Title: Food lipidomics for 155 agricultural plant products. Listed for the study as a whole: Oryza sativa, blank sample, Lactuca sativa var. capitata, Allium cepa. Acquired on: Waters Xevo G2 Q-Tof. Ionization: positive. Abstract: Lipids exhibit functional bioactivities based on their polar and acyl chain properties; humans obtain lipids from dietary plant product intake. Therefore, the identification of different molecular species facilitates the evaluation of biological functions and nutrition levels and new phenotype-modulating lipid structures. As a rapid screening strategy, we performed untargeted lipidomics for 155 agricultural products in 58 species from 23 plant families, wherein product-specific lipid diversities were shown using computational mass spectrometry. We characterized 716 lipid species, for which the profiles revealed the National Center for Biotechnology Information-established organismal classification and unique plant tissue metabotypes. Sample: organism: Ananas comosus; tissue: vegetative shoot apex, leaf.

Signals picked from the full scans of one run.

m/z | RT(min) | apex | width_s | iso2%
552.5118 | 5.44 | 1.2e3 | 11 | -
848.6484 | 5.44 | 1.1e3 | 7 | -
509.5292 | 5.44 | 1.0e3 | 12 | -
664.6160 | 5.44 | 9.4e2 | 6 | -
1052.7636 | 5.44 | 8.8e2 | 8 | -
191.1062 | 5.44 | 8.1e2 | 9 | -
965.6745 | 5.44 | 5.8e2 | 9 | -
757.6382 | 5.44 | 4.4e2 | 13 | -
1029.7515 | 5.48 | 1.7e3 | 9 | -
391.2836 | 5.48 | 1.7e3 | 55 | -
782.5698 | 5.48 | 1.6e3 | 7 | -
692.8436 | 5.48 | 1.5e3 | 8 | -
828.7059 | 5.48 | 1.2e3 | 8 | -
804.5853 | 5.51 | 1.8e3 | 9 | -
887.5409 | 5.51 | 1.3e3 | 6 | -
787.5854 | 5.51 | 1.3e3 | 12 | -
540.5332 | 5.51 | 1.1e3 | 9 | -
718.5216 | 5.51 | 7.6e2 | 7 | -
780.5527 | 5.51 | 6.9e2 | 8 | -
554.4471 | 5.51 | 6.3e2 | 10 | -
169.1302 | 5.51 | 5.6e2 | 13 | -
789.9017 | 5.53 | 1.6e3 | 7 | -
697.6545 | 5.53 | 1.4e3 | 6 | -
840.6731 | 5.53 | 1.3e3 | 5 | -
679.5896 | 5.53 | 9.0e2 | 9 | -
688.4938 | 5.53 | 6.9e2 | 28 | -
691.4952 | 5.53 | 4.6e2 | 7 | -
697.4747 | 5.53 | 4.5e2 | 4 | -
880.6826 | 5.54 | 1.9e3 | 7 | -
680.6134 | 5.54 | 1.8e3 | 9 | -
1035.7660 | 5.54 | 1.7e3 | 5 | -
671.5611 | 5.54 | 1.1e3 | 5 | -
190.9602 | 5.54 | 1.0e3 | 41 | -
791.6622 | 5.54 | 6.3e2 | 6 | -
829.7051 | 5.54 | 5.3e2 | 11 | -
817.6201 | 5.54 | 4.9e2 | 7 | -
188.9517 | 5.54 | 4.0e2 | 8 | -
1007.7258 | 5.56 | 2.1e3 | 8 | -
692.5218 | 5.56 | 2.1e3 | 34 | -
816.6419 | 5.56 | 2.0e3 | 6 | -
341.3058 | 5.56 | 1.6e3 | 5 | -
652.5850 | 5.56 | 1.4e3 | 8 | -
337.2733 | 5.56 | 1.2e3 | 3 | -
677.8350 | 5.56 | 1.0e3 | 9 | -
644.5309 | 5.56 | 8.3e2 | 7 | -
718.5492 | 5.56 | 6.6e2 | 11 | -
1154.8413 | 5.56 | 4.8e2 | 5 | -
697.5924 | 5.56 | 4.6e2 | 5 | -
960.7618 | 5.56 | 4.2e2 | 5 | -
893.5437 | 5.57 | 1.5e3 | 8 | -
691.5323 | 5.57 | 1.3e3 | 7 | -
892.5287 | 5.57 | 8.6e2 | 4 | -
673.4783 | 5.57 | 6.1e2 | 5 | -
427.3819 | 5.57 | 5.6e2 | 5 | -
961.7738 | 5.57 | 4.9e2 | 6 | -
659.4958 | 5.57 | 4.7e2 | 7 | -
844.6356 | 5.57 | 3.7e2 | 7 | -
853.7832 | 5.58 | 1.7e3 | 6 | -
545.5116 | 5.58 | 1.4e3 | 5 | -
669.4153 | 5.58 | 1.2e3 | 5 | -
893.5324 | 5.58 | 1.0e3 | 12 | -
391.2923 | 5.58 | 8.2e2 | 4 | -
562.5353 | 5.58 | 7.5e2 | 12 | -
1154.3366 | 5.58 | 7.1e2 | 7 | -
776.5602 | 5.58 | 6.3e2 | 7 | -
602.5427 | 5.58 | 6.0e2 | 8 | -
716.4917 | 5.58 | 5.6e2 | 3 | -
672.4142 | 5.58 | 4.5e2 | 7 | -
643.5207 | 5.59 | 2.1e3 | 9 | -
551.4235 | 5.59 | 1.7e3 | 20 | -
666.5963 | 5.59 | 9.6e2 | 8 | -
494.4959 | 5.59 | 4.5e2 | 3 | -
776.2293 | 5.60 | 1.6e3 | 6 | -
510.4966 | 5.60 | 1.5e3 | 5 | -
987.2272 | 5.60 | 8.3e2 | 8 | -
715.5992 | 5.60 | 5.6e2 | 5 | -
814.5909 | 5.60 | 4.0e2 | 5 | -
1025.7123 | 5.61 | 1.1e3 | 4 | -
755.6588 | 5.61 | 4.2e2 | 8 | -
787.6003 | 5.62 | 1.2e3 | 4 | -
886.6623 | 5.62 | 8.1e2 | 5 | -
756.5535 | 5.62 | 6.9e2 | 1 | -
1022.7602 | 5.62 | 6.5e2 | 5 | -
169.1319 | 5.62 | 5.4e2 | 2 | -
645.5673 | 5.62 | 4.8e2 | 3 | -
670.4198 | 5.62 | 4.4e2 | 9 | -
1153.8353 | 5.62 | 4.1e2 | 2 | -
779.7011 | 5.62 | 3.9e2 | 3 | -
627.5610 | 5.62 | 1.2e3 | 4 | -
756.4862 | 5.62 | 9.4e2 | 2 | -
815.6391 | 5.62 | 9.4e2 | 4 | -
757.5033 | 5.62 | 9.4e2 | 4 | -
641.6316 | 5.62 | 9.2e2 | 4 | -
987.7210 | 5.62 | 9.2e2 | 2 | -
671.5735 | 5.62 | 7.9e2 | 18 | -
708.6580 | 5.62 | 7.5e2 | 3 | -
171.1514 | 5.62 | 6.7e2 | 3 | -
692.6215 | 5.62 | 6.5e2 | 3 | -
871.5825 | 5.62 | 5.7e2 | 4 | -
921.3072 | 5.62 | 4.0e2 | 4 | -
